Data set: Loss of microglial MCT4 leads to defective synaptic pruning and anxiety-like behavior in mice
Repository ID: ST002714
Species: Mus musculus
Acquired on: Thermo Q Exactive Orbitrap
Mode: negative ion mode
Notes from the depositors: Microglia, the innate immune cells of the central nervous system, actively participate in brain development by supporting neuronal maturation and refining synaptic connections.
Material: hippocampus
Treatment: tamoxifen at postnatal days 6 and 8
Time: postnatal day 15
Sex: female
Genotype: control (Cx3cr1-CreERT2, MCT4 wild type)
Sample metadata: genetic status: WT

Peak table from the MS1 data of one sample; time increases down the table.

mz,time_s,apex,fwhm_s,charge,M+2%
476.898,48,4.5e4,4,-,-
572.881,48,3.7e4,3,-,-
602.870,48,3.5e4,2,-,-
616.886,48,3.3e4,2,-,-
588.855,48,2.8e4,3,-,-
542.870,48,2.7e4,3,-,-
684.873,48,2.6e4,2,-,-
708.832,48,2.5e4,2,-,-
492.874,48,2.4e4,3,-,-
670.859,48,2.4e4,2,-,-
376.907,48,2.3e4,4,-,-
506.890,48,2.2e4,2,-,-
256.965,48,2.1e4,3,-,-
558.903,48,2.1e4,2,-,-
534.922,48,1.9e4,2,-,-
588.894,48,1.8e4,2,-,-
452.920,48,1.6e4,2,-,-
548.898,48,1.4e4,2,-,-
394.935,48,1.4e4,2,-,-
462.922,48,1.3e4,2,-,-
604.869,48,1.2e4,2,-,-
696.775,48,1.2e4,2,-,-
271.081,48,1.0e4,3,-,-
392.901,48,9.6e4,4,-,-
226.936,48,7.2e4,4,-,-
490.878,48,4.5e4,4,-,-
460.888,48,2.7e4,4,-,-
626.830,48,2.6e4,3,-,-
534.883,48,2.5e4,2,-,-
438.904,48,2.2e4,3,-,-
212.956,48,2.0e4,5,-,-
424.888,48,2.0e4,2,-,-
558.865,48,2.0e4,3,-,-
520.868,48,1.9e4,3,-,-
242.950,48,1.9e4,3,-,-
574.839,48,1.7e4,3,-,-
282.942,48,1.5e4,3,-,-
478.896,48,1.5e4,3,-,-
680.801,48,1.3e4,3,-,-
560.862,48,1.2e4,2,-,-
310.898,49,8.2e4,4,-,-
364.906,49,7.6e4,5,-,-
196.946,49,7.5e4,5,-,-
296.918,49,4.9e4,4,-,-
408.875,49,4.9e4,3,-,-
378.885,49,4.9e4,5,-,-
362.890,49,4.7e4,5,-,-
394.896,49,4.4e4,4,-,-
462.883,49,4.3e4,4,-,-
380.880,49,3.8e4,4,-,-
448.867,49,3.4e4,3,-,-
326.911,49,3.0e4,3,-,-
476.862,49,2.7e4,3,-,-
394.859,49,2.7e4,3,-,-
612.815,49,2.5e4,3,-,-
598.800,49,2.2e4,4,-,-
530.813,49,2.1e4,3,-,-
460.867,49,2.1e4,4,-,-
366.903,49,2.0e4,4,-,-
506.852,49,1.9e4,2,-,-
544.828,49,1.9e4,3,-,-
478.857,49,1.8e4,3,-,-
116.977,49,1.6e4,6,-,-
462.847,49,1.5e4,3,-,-
312.896,49,1.4e4,4,-,-
160.967,49,1.4e4,4,-,-
464.880,49,1.3e4,2,-,-
256.947,49,1.2e4,5,-,-
266.929,49,6.6e4,6,-,-
348.874,49,6.2e4,3,-,-
280.887,49,5.7e4,3,-,-
350.890,49,5.6e4,3,-,-
280.908,49,5.5e4,4,-,-
131.081,49,4.7e4,10,-,-
212.920,49,4.5e4,5,-,-
282.902,49,4.2e4,3,-,-
296.882,49,4.1e4,3,-,-
366.864,49,3.1e4,2,-,-
432.836,49,3.0e4,3,-,-
514.838,49,2.7e4,5,-,-
430.877,49,2.7e4,5,-,-
294.903,49,2.6e4,4,-,-
198.941,49,2.6e4,6,-,-
500.823,49,2.5e4,2,-,-
434.851,49,2.5e4,2,-,-
378.864,49,2.4e4,3,-,-
446.851,49,2.4e4,3,-,-
418.877,49,1.9e4,3,-,-
516.797,49,1.8e4,2,-,-
380.844,49,1.6e4,3,-,-
350.873,49,1.6e4,3,-,-
446.872,49,1.2e4,5,-,-
448.831,49,1.1e4,2,-,-
252.913,50,6.7e4,3,-,-
318.885,50,6.0e4,3,-,-
350.833,50,4.7e4,3,-,-
336.874,50,4.2e4,3,-,-
268.887,50,4.1e4,3,-,-
418.820,50,3.4e4,3,-,-
364.848,50,3.4e4,3,-,-
